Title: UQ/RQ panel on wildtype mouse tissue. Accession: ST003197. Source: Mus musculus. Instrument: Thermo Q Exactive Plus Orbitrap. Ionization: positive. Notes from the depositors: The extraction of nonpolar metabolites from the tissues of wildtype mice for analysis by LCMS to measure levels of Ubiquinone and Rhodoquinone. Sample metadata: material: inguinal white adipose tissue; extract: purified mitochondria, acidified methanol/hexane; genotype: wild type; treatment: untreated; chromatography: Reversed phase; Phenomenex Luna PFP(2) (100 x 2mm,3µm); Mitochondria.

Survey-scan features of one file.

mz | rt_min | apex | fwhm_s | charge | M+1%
663.5 | 0.01 | 1.3e5 | 1 | - | -
663.5 | 0.04 | 1.3e5 | 2 | - | -
663.5 | 0.10 | 1.3e5 | 4 | 1 | 61
663.5 | 0.15 | 1.2e5 | 2 | - | -
663.5 | 0.17 | 1.2e5 | 1 | - | -
663.5 | 0.21 | 1.4e5 | 4 | - | -
663.5 | 0.27 | 1.1e5 | 1 | - | -
663.5 | 0.30 | 1.2e5 | 2 | - | -
663.5 | 0.33 | 1.1e5 | 1 | - | -
663.5 | 0.35 | 1.2e5 | 2 | 1 | 63
663.5 | 0.37 | 1.1e5 | 1 | - | -
663.5 | 0.39 | 1.3e5 | 1 | - | -
663.5 | 0.41 | 1.2e5 | 3 | - | -
758.6 | 0.45 | 1.2e5 | 1 | - | -
808.6 | 0.47 | 1.0e5 | 4 | - | -
806.6 | 0.47 | 1.0e5 | 3 | - | -
758.6 | 0.48 | 1.6e5 | 2 | 1 | 44
760.6 | 0.48 | 1.4e5 | 4 | 1 | 43
834.6 | 0.48 | 1.1e5 | 3 | 1 | 49
663.5 | 0.53 | 1.3e5 | 5 | - | -
663.5 | 0.59 | 1.1e5 | 2 | 1 | 49
663.5 | 0.60 | 1.1e5 | 1 | - | -
663.5 | 0.64 | 1.3e5 | 2 | 1 | 60
663.5 | 0.67 | 1.3e5 | 7 | - | -
663.5 | 0.76 | 1.1e5 | 1 | - | -
663.5 | 0.81 | 1.3e5 | 1 | - | -
663.5 | 0.84 | 1.2e5 | 1 | 1 | 65
663.5 | 0.85 | 1.2e5 | 1 | - | -
768.5 | 0.88 | 5.0e5 | 1 | - | -
773.5 | 0.88 | 1.7e5 | 1 | 1 | 51
663.5 | 0.88 | 1.3e5 | 3 | 1 | 57
768.5 | 0.89 | 8.6e5 | 1 | 1 | 48
751.5 | 0.89 | 2.5e5 | 1 | 1 | 67
663.5 | 0.93 | 1.3e5 | 4 | - | -
664.5 | 0.93 | 1.2e5 | 1 | 1 | 39
664.5 | 0.95 | 1.2e5 | 4 | - | -
620.4 | 0.96 | 1.0e5 | 2 | 1 | 37
663.5 | 1.02 | 1.2e5 | 3 | - | -
663.5 | 1.04 | 1.3e5 | 3 | 1 | 62
644.5 | 1.06 | 1.1e5 | 1 | 1 | 34
663.5 | 1.09 | 1.3e5 | 5 | 1 | 58
663.5 | 1.16 | 1.2e5 | 1 | - | -
663.5 | 1.17 | 1.2e5 | 2 | 1 | 60
663.5 | 1.20 | 1.3e5 | 2 | - | -
614.5 | 1.21 | 1.7e5 | 3 | 1 | 34
663.5 | 1.28 | 1.3e5 | 4 | 1 | 60
663.5 | 1.33 | 1.2e5 | 6 | - | -
663.5 | 1.46 | 1.1e5 | 4 | 1 | 66
663.5 | 1.51 | 1.2e5 | 3 | 1 | 61
663.5 | 1.57 | 1.1e5 | 2 | - | -
663.5 | 1.59 | 1.2e5 | 1 | - | -
663.5 | 1.61 | 1.0e5 | 1 | - | -
663.5 | 1.65 | 1.2e5 | 2 | - | -
663.5 | 1.72 | 1.3e5 | 4 | - | -
663.5 | 1.80 | 1.1e5 | 1 | - | -
663.5 | 1.82 | 1.2e5 | 2 | - | -
663.5 | 1.86 | 1.1e5 | 1 | - | -
663.5 | 1.90 | 1.2e5 | 1 | 1 | 62
663.5 | 1.92 | 1.2e5 | 2 | - | -
663.5 | 1.94 | 1.0e5 | 1 | - | -
663.5 | 1.96 | 1.2e5 | 2 | - | -
663.5 | 2.01 | 1.1e5 | 3 | - | -
663.5 | 2.11 | 1.1e5 | 1 | - | -
663.5 | 2.16 | 1.2e5 | 3 | - | -
663.5 | 2.21 | 1.1e5 | 2 | - | -
663.5 | 2.23 | 1.4e5 | 2 | 1 | 56
663.5 | 2.26 | 1.2e5 | 2 | - | -
663.5 | 2.29 | 1.2e5 | 2 | - | -
663.5 | 2.30 | 1.0e5 | 1 | - | -
663.5 | 2.32 | 1.0e5 | 2 | - | -
663.5 | 2.35 | 1.2e5 | 3 | 1 | 58
663.5 | 2.41 | 1.1e5 | 2 | - | -
663.5 | 2.42 | 1.1e5 | 1 | - | -
663.5 | 2.47 | 1.1e5 | 2 | - | -
663.5 | 2.48 | 1.1e5 | 1 | - | -
663.5 | 2.51 | 1.1e5 | 3 | - | -
760.6 | 2.62 | 1.1e5 | 4 | 1 | 45
663.5 | 2.64 | 1.3e5 | 6 | 1 | 57
663.5 | 2.65 | 1.1e5 | 1 | - | -
663.5 | 2.67 | 1.2e5 | 1 | - | -
663.5 | 2.73 | 1.2e5 | 2 | - | -
663.5 | 2.79 | 1.1e5 | 1 | 1 | 62
663.5 | 2.82 | 1.2e5 | 4 | - | -
663.5 | 2.85 | 1.2e5 | 1 | 1 | 57
663.5 | 2.88 | 1.1e5 | 2 | - | -
663.5 | 2.91 | 1.1e5 | 7 | - | -
663.5 | 3.00 | 1.1e5 | 3 | - | -
663.5 | 3.08 | 1.1e5 | 4 | - | -
663.5 | 3.14 | 1.0e5 | 6 | - | -
663.5 | 3.31 | 1.1e5 | 14 | - | -
760.6 | 3.51 | 1.1e5 | 17 | 1 | 44
760.6 | 3.82 | 1.3e5 | 12 | 1 | 57
834.6 | 3.89 | 2.1e5 | 2 | 1 | 70
758.6 | 3.89 | 1.3e5 | 4 | 1 | 56
928.8 | 3.89 | 1.0e5 | 4 | - | -
760.6 | 3.91 | 4.0e5 | 10 | 1 | 46
734.6 | 3.91 | 1.8e5 | 5 | - | -
782.6 | 3.91 | 1.6e5 | 4 | 1 | 41
810.6 | 3.91 | 1.5e5 | 11 | 1 | 44
806.6 | 3.92 | 1.4e5 | 9 | 1 | 46
663.5 | 3.93 | 1.2e5 | 6 | - | -
663.5 | 3.99 | 1.3e5 | 4 | - | -
744.6 | 4.01 | 1.1e5 | 10 | 1 | 52
663.5 | 4.05 | 1.6e5 | 2 | - | -
628.2 | 4.08 | 9.6e5 | 2 | 1 | 39
629.2 | 4.09 | 1.1e6 | 2 | 1 | 40
630.2 | 4.09 | 8.2e5 | 3 | 1 | 42
812.5 | 4.10 | 2.5e5 | 7 | 1 | 63
648.4 | 4.12 | 4.7e5 | 2 | 1 | 44
676.4 | 4.12 | 1.9e5 | 3 | 1 | 42
602.4 | 4.12 | 1.4e5 | 4 | - | -
672.5 | 4.15 | 1.3e5 | 13 | 1 | 46
603.4 | 4.15 | 1.1e5 | 3 | - | -
870.5 | 4.16 | 1.7e5 | 2 | 1 | 61
631.4 | 4.17 | 1.4e5 | 5 | - | -
708.5 | 4.18 | 1.3e5 | 16 | - | -
641.4 | 4.19 | 1.6e5 | 4 | 1 | 62
803.5 | 4.19 | 1.4e5 | 2 | 1 | 56
685.4 | 4.19 | 1.3e5 | 6 | 1 | 63
662.0 | 4.19 | 1.2e5 | 2 | - | -
896.6 | 4.20 | 2.0e5 | 2 | 1 | 69
628.5 | 4.20 | 1.2e5 | 8 | 1 | 32
632.4 | 4.23 | 2.6e6 | 2 | 1 | 44
615.4 | 4.23 | 1.9e6 | 2 | 1 | 42
660.4 | 4.23 | 1.0e6 | 2 | 1 | 38
662.0 | 4.23 | 2.0e5 | 3 | 1 | 19
706.5 | 4.23 | 1.2e5 | 12 | 1 | 43
934.6 | 4.23 | 1.2e5 | 7 | 1 | 65
604.0 | 4.23 | 1.2e5 | 11 | - | -
648.5 | 4.23 | 1.1e5 | 12 | - | -
702.2 | 4.24 | 2.4e6 | 2 | 1 | 1
703.2 | 4.24 | 1.5e6 | 2 | - | -
704.2 | 4.24 | 1.3e6 | 2 | 1 | 2
607.4 | 4.24 | 6.9e5 | 2 | 1 | 42
705.2 | 4.24 | 5.6e5 | 2 | 1 | 45
633.0 | 4.24 | 1.6e5 | 7 | - | -
637.3 | 4.24 | 1.1e5 | 2 | 1 | 37
764.6 | 4.24 | 1.1e5 | 12 | 1 | 56
801.6 | 4.28 | 2.4e5 | 2 | 1 | 55
603.4 | 4.28 | 1.7e5 | 5 | - | -
962.6 | 4.28 | 1.6e5 | 4 | 1 | 69
656.5 | 4.28 | 1.3e5 | 4 | 1 | 59
662.5 | 4.28 | 1.2e5 | 10 | - | -
786.5 | 4.30 | 1.2e5 | 3 | 1 | 65
665.4 | 4.31 | 6.2e5 | 2 | 1 | 47
682.5 | 4.31 | 5.1e5 | 2 | 1 | 42
710.5 | 4.31 | 4.0e5 | 2 | 1 | 45
719.5 | 4.31 | 3.3e5 | 6 | 1 | 44
690.5 | 4.31 | 3.1e5 | 10 | 1 | 44
661.5 | 4.31 | 2.7e5 | 10 | - | -
720.0 | 4.31 | 2.4e5 | 9 | 1 | 23
691.0 | 4.31 | 2.3e5 | 10 | 1 | 21
632.5 | 4.31 | 2.3e5 | 9 | 1 | 35
662.0 | 4.31 | 1.9e5 | 6 | - | -
633.0 | 4.31 | 1.6e5 | 4 | 1 | 20
687.4 | 4.31 | 1.1e5 | 3 | - | -
619.4 | 4.32 | 6.4e5 | 2 | 1 | 49
647.4 | 4.32 | 3.6e5 | 3 | 1 | 48
641.4 | 4.32 | 1.9e5 | 19 | 1 | 44
616.4 | 4.32 | 1.4e5 | 3 | - | -
636.4 | 4.32 | 1.3e5 | 2 | 1 | 35
699.5 | 4.32 | 1.1e5 | 2 | - | -
702.5 | 4.32 | 1.1e5 | 3 | 1 | 65
679.4 | 4.34 | 2.5e6 | 2 | - | -
695.4 | 4.34 | 1.6e6 | 2 | - | -
712.5 | 4.34 | 1.1e6 | 2 | 1 | 49
740.5 | 4.34 | 8.4e5 | 2 | 1 | 50
717.4 | 4.34 | 3.8e5 | 3 | 1 | 50
748.6 | 4.34 | 3.0e5 | 9 | 1 | 47
719.5 | 4.34 | 2.7e5 | 3 | 1 | 54
777.6 | 4.34 | 2.4e5 | 7 | 1 | 64
749.1 | 4.34 | 2.3e5 | 8 | 1 | 27
768.5 | 4.34 | 1.3e5 | 2 | 1 | 48
696.5 | 4.36 | 2.4e6 | 2 | 1 | 44
724.5 | 4.36 | 1.8e6 | 2 | 1 | 50
776.2 | 4.36 | 1.7e6 | 2 | 1 | 74
701.4 | 4.36 | 1.1e6 | 2 | 1 | 45
778.2 | 4.36 | 1.0e6 | 2 | 1 | 49
752.5 | 4.36 | 2.9e5 | 2 | 1 | 54
806.6 | 4.36 | 2.1e5 | 7 | 1 | 51
807.1 | 4.36 | 1.8e5 | 7 | 1 | 26
766.5 | 4.36 | 1.6e5 | 3 | 1 | 56
835.6 | 4.36 | 1.5e5 | 7 | 1 | 60
685.4 | 4.36 | 1.4e5 | 10 | - | -
836.1 | 4.36 | 1.2e5 | 6 | 1 | 26
716.5 | 4.36 | 1.1e5 | 4 | - | -
679.4 | 4.37 | 6.2e6 | 3 | 1 | 47
685.4 | 4.40 | 1.5e5 | 4 | 1 | 29
603.5 | 4.40 | 1.1e5 | 6 | - | -
647.4 | 4.42 | 5.9e5 | 2 | - | -
647.4 | 4.43 | 1.7e6 | 2 | - | -
627.4 | 4.43 | 1.4e5 | 3 | - | -
648.4 | 4.44 | 2.4e6 | 5 | - | -
726.5 | 4.44 | 1.2e6 | 3 | 1 | 49
703.4 | 4.44 | 6.6e5 | 2 | 1 | 13
710.5 | 4.44 | 4.3e5 | 3 | 1 | 5
623.4 | 4.44 | 4.2e5 | 2 | 1 | 44
704.4 | 4.44 | 2.9e5 | 2 | - | -
711.4 | 4.44 | 2.4e5 | 6 | - | -
698.4 | 4.44 | 1.6e5 | 3 | 1 | 67
768.5 | 4.44 | 1.4e5 | 2 | 1 | 30
649.4 | 4.45 | 3.1e6 | 2 | 1 | 42
648.4 | 4.45 | 2.3e6 | 2 | - | -
694.5 | 4.45 | 9.7e5 | 2 | 1 | 47
671.4 | 4.45 | 4.7e5 | 2 | 1 | 39
677.4 | 4.45 | 4.1e5 | 2 | 1 | 47
722.5 | 4.45 | 3.0e5 | 3 | 1 | 55
754.5 | 4.45 | 2.7e5 | 2 | 1 | 46
719.4 | 4.45 | 1.7e5 | 2 | 1 | 45
666.4 | 4.46 | 3.1e5 | 4 | 1 | 46
800.5 | 4.46 | 1.0e5 | 2 | - | -
724.5 | 4.47 | 1.3e5 | 4 | 1 | 53
635.4 | 4.49 | 1.3e5 | 3 | 1 | 47
640.4 | 4.49 | 1.3e5 | 2 | - | -
958.6 | 4.49 | 1.0e5 | 2 | 1 | 61
850.3 | 4.50 | 1.3e6 | 2 | 1 | 80
639.4 | 4.50 | 4.5e5 | 2 | 1 | 41
738.5 | 4.51 | 5.0e5 | 2 | 1 | 5
721.5 | 4.51 | 3.3e5 | 2 | - | -
740.5 | 4.51 | 3.2e5 | 2 | 1 | 49
739.5 | 4.51 | 2.3e5 | 2 | - | -
766.5 | 4.51 | 2.0e5 | 2 | 1 | 52
888.6 | 4.51 | 1.9e5 | 4 | 1 | 64
717.4 | 4.51 | 1.7e5 | 4 | 1 | 46
743.4 | 4.51 | 1.5e5 | 2 | - | -
637.4 | 4.51 | 1.1e5 | 3 | - | -
712.5 | 4.52 | 8.5e5 | 3 | 1 | 4
713.5 | 4.52 | 4.5e5 | 3 | 1 | 19
830.6 | 4.52 | 2.9e5 | 4 | 1 | 56
835.6 | 4.52 | 1.9e5 | 4 | - | -
836.6 | 4.52 | 1.8e5 | 5 | 1 | 53
639.5 | 4.52 | 1.3e5 | 2 | - | -
658.5 | 4.52 | 1.3e5 | 5 | - | -
603.5 | 4.52 | 1.2e5 | 8 | - | -
607.4 | 4.53 | 2.2e6 | 4 | 1 | 4
634.5 | 4.53 | 2.0e5 | 3 | 1 | 50
691.5 | 4.53 | 1.1e5 | 4 | - | -
992.7 | 4.53 | 1.1e5 | 4 | 1 | 66
607.4 | 4.54 | 3.7e6 | 4 | 1 | 2
608.4 | 4.54 | 1.6e6 | 2 | 1 | 3
624.4 | 4.54 | 1.6e6 | 2 | 1 | 2
652.5 | 4.54 | 1.1e6 | 2 | 1 | 2
625.4 | 4.54 | 6.9e5 | 2 | 1 | 5
643.5 | 4.54 | 6.9e5 | 2 | 1 | 47
653.5 | 4.54 | 5.0e5 | 2 | 1 | 22
936.8 | 4.54 | 4.8e5 | 2 | 1 | 67
962.8 | 4.54 | 4.3e5 | 2 | 1 | 58
629.4 | 4.54 | 2.3e5 | 2 | 1 | 44
941.7 | 4.54 | 2.2e5 | 3 | 1 | 68
967.7 | 4.54 | 1.8e5 | 3 | 1 | 74
686.6 | 4.54 | 1.7e5 | 5 | 1 | 58
744.6 | 4.54 | 1.2e5 | 5 | 1 | 62
758.6 | 4.54 | 1.2e5 | 4 | - | -
784.6 | 4.54 | 1.2e5 | 6 | - | -
694.5 | 4.54 | 1.1e5 | 2 | 1 | 43
631.5 | 4.55 | 5.9e5 | 2 | 1 | 44
659.5 | 4.55 | 2.7e5 | 3 | 1 | 59
605.4 | 4.55 | 1.7e5 | 2 | 1 | 23
700.6 | 4.55 | 1.5e5 | 3 | - | -
810.6 | 4.55 | 1.5e5 | 4 | 1 | 63
744.5 | 4.55 | 1.0e5 | 6 | 1 | 73
641.5 | 4.56 | 3.4e5 | 3 | 1 | 45
768.6 | 4.56 | 1.4e5 | 3 | 1 | 56
679.4 | 4.58 | 6.5e5 | 3 | - | -
696.5 | 4.58 | 5.6e5 | 3 | 1 | 43
724.5 | 4.58 | 4.8e5 | 3 | 1 | 48
623.4 | 4.58 | 3.2e5 | 3 | - | -
621.4 | 4.58 | 2.7e5 | 4 | 1 | 44
661.4 | 4.58 | 2.5e5 | 2 | 1 | 44
638.4 | 4.58 | 1.1e5 | 4 | - | -
647.5 | 4.59 | 3.3e6 | 3 | 1 | 60
669.5 | 4.59 | 1.3e5 | 2 | - | -
647.5 | 4.60 | 4.3e6 | 2 | 1 | 46
692.5 | 4.60 | 7.1e5 | 2 | 1 | 49
720.5 | 4.60 | 2.7e5 | 2 | 1 | 47
669.4 | 4.60 | 2.1e5 | 2 | 1 | 45
786.6 | 4.60 | 1.9e5 | 6 | - | -
603.5 | 4.60 | 1.6e5 | 6 | 1 | 60
812.6 | 4.61 | 2.7e5 | 2 | 1 | 48
838.6 | 4.61 | 1.7e5 | 4 | 1 | 58
817.6 | 4.61 | 1.2e5 | 6 | 1 | 56
961.8 | 4.61 | 1.1e5 | 6 | - | -
780.6 | 4.61 | 1.0e5 | 4 | 1 | 56
785.6 | 4.61 | 1.0e5 | 9 | - | -
663.5 | 4.62 | 1.5e6 | 7 | - | -
741.5 | 4.62 | 1.3e5 | 2 | 1 | 47
663.4 | 4.63 | 3.7e6 | 2 | 1 | 48
636.6 | 4.63 | 2.2e5 | 3 | 1 | 47
610.5 | 4.63 | 1.1e5 | 2 | 1 | 29
664.5 | 4.64 | 4.5e6 | 2 | 1 | 0
681.5 | 4.64 | 2.1e6 | 2 | - | -
641.5 | 4.64 | 2.1e5 | 4 | 1 | 62
615.5 | 4.64 | 1.4e5 | 3 | 1 | 48
916.7 | 4.64 | 1.3e5 | 4 | - | -
719.5 | 4.64 | 1.3e5 | 4 | 1 | 49
601.5 | 4.64 | 1.3e5 | 3 | 1 | 44
710.5 | 4.65 | 9.0e5 | 2 | - | -
623.4 | 4.65 | 2.8e5 | 2 | - | -
664.5 | 4.66 | 1.8e7 | 2 | - | -
682.5 | 4.66 | 2.6e6 | 2 | - | -
924.3 | 4.66 | 2.1e5 | 3 | 1 | 91
607.4 | 4.67 | 3.4e6 | 2 | 1 | 28
623.4 | 4.67 | 7.1e5 | 3 | 1 | 43
724.5 | 4.67 | 1.7e5 | 4 | 1 | 40
729.4 | 4.67 | 1.3e5 | 61 | - | -
809.4 | 4.67 | 1.1e5 | 5 | 1 | 74
663.5 | 4.68 | 9.6e7 | 3 | 1 | 1
663.2 | 4.68 | 6.5e5 | 3 | 1 | 17
736.5 | 4.69 | 7.6e6 | 3 | 1 | 1
836.6 | 4.69 | 4.9e5 | 6 | 1 | 63
806.4 | 4.69 | 2.9e5 | 5 | - | -
663.1 | 4.69 | 2.6e5 | 5 | 1 | 41
906.7 | 4.69 | 1.8e5 | 13 | - | -
691.9 | 4.69 | 1.7e5 | 3 | 1 | 59
766.4 | 4.69 | 1.1e5 | 5 | 1 | 74
663.5 | 4.70 | 1.7e8 | 2 | 1 | 0
664.5 | 4.70 | 7.8e7 | 3 | 1 | 21
681.5 | 4.70 | 1.9e7 | 5 | 1 | 26
708.5 | 4.70 | 1.4e7 | 4 | 1 | 49
701.4 | 4.70 | 1.2e7 | 2 | 1 | 46
685.4 | 4.70 | 1.1e7 | 3 | 1 | 46
607.4 | 4.70 | 6.6e6 | 2 | 1 | 41
737.5 | 4.70 | 3.8e6 | 5 | 1 | 29
726.5 | 4.70 | 2.1e6 | 3 | 1 | 49
750.5 | 4.70 | 1.5e6 | 8 | 1 | 54
663.7 | 4.70 | 1.2e6 | 2 | 1 | 8
663.7 | 4.70 | 1.0e6 | 3 | 1 | 9
792.6 | 4.70 | 9.1e5 | 5 | 1 | 67
762.6 | 4.70 | 7.4e5 | 7 | 1 | 57
732.9 | 4.70 | 6.2e5 | 3 | 1 | 54
733.4 | 4.70 | 5.8e5 | 3 | 1 | 10
663.8 | 4.70 | 4.0e5 | 2 | 1 | 23
807.4 | 4.70 | 3.5e5 | 5 | 1 | 75
732.5 | 4.70 | 3.5e5 | 8 | - | -
975.8 | 4.70 | 3.2e5 | 6 | 1 | 68
722.5 | 4.70 | 2.8e5 | 8 | 1 | 58
680.7 | 4.70 | 2.5e5 | 5 | 1 | 56
797.4 | 4.70 | 2.1e5 | 5 | 1 | 79
663.9 | 4.70 | 2.1e5 | 2 | 1 | 44
641.4 | 4.70 | 2.0e5 | 27 | - | -
712.9 | 4.70 | 1.5e5 | 3 | - | -
691.4 | 4.70 | 1.5e5 | 3 | - | -
734.4 | 4.70 | 1.4e5 | 3 | - | -
796.4 | 4.70 | 1.4e5 | 5 | - | -
819.6 | 4.70 | 1.3e5 | 5 | 1 | 50
681.2 | 4.70 | 1.2e5 | 4 | - | -
706.5 | 4.70 | 1.2e5 | 6 | 1 | 60
680.5 | 4.71 | 4.1e7 | 3 | 1 | 0
663.2 | 4.71 | 1.0e6 | 4 | 1 | 48
774.6 | 4.71 | 1.4e5 | 6 | 1 | 71
663.5 | 4.72 | 1.5e8 | 5 | 1 | 0
708.5 | 4.72 | 1.2e7 | 3 | 1 | 57
814.7 | 4.72 | 1.5e5 | 14 | 1 | 59
788.6 | 4.72 | 1.4e5 | 5 | 1 | 52
838.6 | 4.72 | 1.1e5 | 5 | - | -
731.5 | 4.74 | 5.9e5 | 8 | - | -
632.6 | 4.74 | 1.4e5 | 2 | 1 | 30
861.6 | 4.74 | 1.3e5 | 3 | 1 | 59
833.6 | 4.75 | 2.2e5 | 4 | 1 | 55
931.7 | 4.76 | 1.5e5 | 7 | - | -
728.6 | 4.77 | 2.1e5 | 3 | 1 | 70
761.6 | 4.77 | 1.1e5 | 5 | - | -
756.6 | 4.77 | 1.1e5 | 7 | 1 | 63
690.6 | 4.77 | 1.1e5 | 5 | - | -
934.7 | 4.78 | 3.0e5 | 13 | - | -
908.7 | 4.78 | 2.2e5 | 20 | - | -
730.6 | 4.78 | 1.8e5 | 4 | 1 | 40
926.7 | 4.78 | 1.7e5 | 6 | 1 | 81
958.7 | 4.78 | 1.5e5 | 6 | 1 | 76
952.8 | 4.78 | 1.5e5 | 5 | 1 | 69
957.7 | 4.78 | 1.4e5 | 5 | - | -
965.7 | 4.78 | 1.4e5 | 5 | 1 | 77
900.7 | 4.78 | 1.4e5 | 6 | 1 | 78
984.8 | 4.78 | 1.2e5 | 5 | 1 | 71
704.6 | 4.79 | 7.3e5 | 3 | 1 | 48
936.8 | 4.79 | 3.8e5 | 26 | - | -
678.6 | 4.79 | 3.2e5 | 3 | 1 | 51
941.7 | 4.79 | 2.6e5 | 13 | - | -
855.7 | 4.79 | 2.4e5 | 3 | 1 | 79
881.7 | 4.79 | 2.3e5 | 4 | 1 | 84
962.8 | 4.79 | 2.3e5 | 5 | 1 | 60
960.8 | 4.79 | 2.2e5 | 5 | 1 | 61
967.8 | 4.79 | 1.9e5 | 5 | 1 | 70
725.5 | 4.79 | 1.8e5 | 4 | - | -
876.7 | 4.79 | 1.7e5 | 10 | - | -
828.7 | 4.79 | 1.7e5 | 4 | - | -
829.7 | 4.79 | 1.5e5 | 4 | - | -
625.5 | 4.79 | 1.2e5 | 5 | 1 | 48
620.5 | 4.79 | 1.2e5 | 4 | 1 | 42
802.7 | 4.79 | 1.2e5 | 4 | 1 | 55
841.7 | 4.79 | 1.1e5 | 6 | 1 | 82
861.6 | 4.79 | 1.1e5 | 6 | - | -
840.7 | 4.79 | 1.1e5 | 5 | - | -
748.7 | 4.79 | 1.0e5 | 5 | 1 | 47
850.7 | 4.80 | 1.9e5 | 8 | - | -
677.5 | 4.80 | 1.7e5 | 4 | 1 | 66
628.6 | 4.80 | 1.5e5 | 7 | 1 | 39
832.7 | 4.80 | 1.2e5 | 5 | - | -
685.4 | 4.81 | 6.8e5 | 4 | - | -
694.5 | 4.81 | 1.2e5 | 4 | 1 | 45
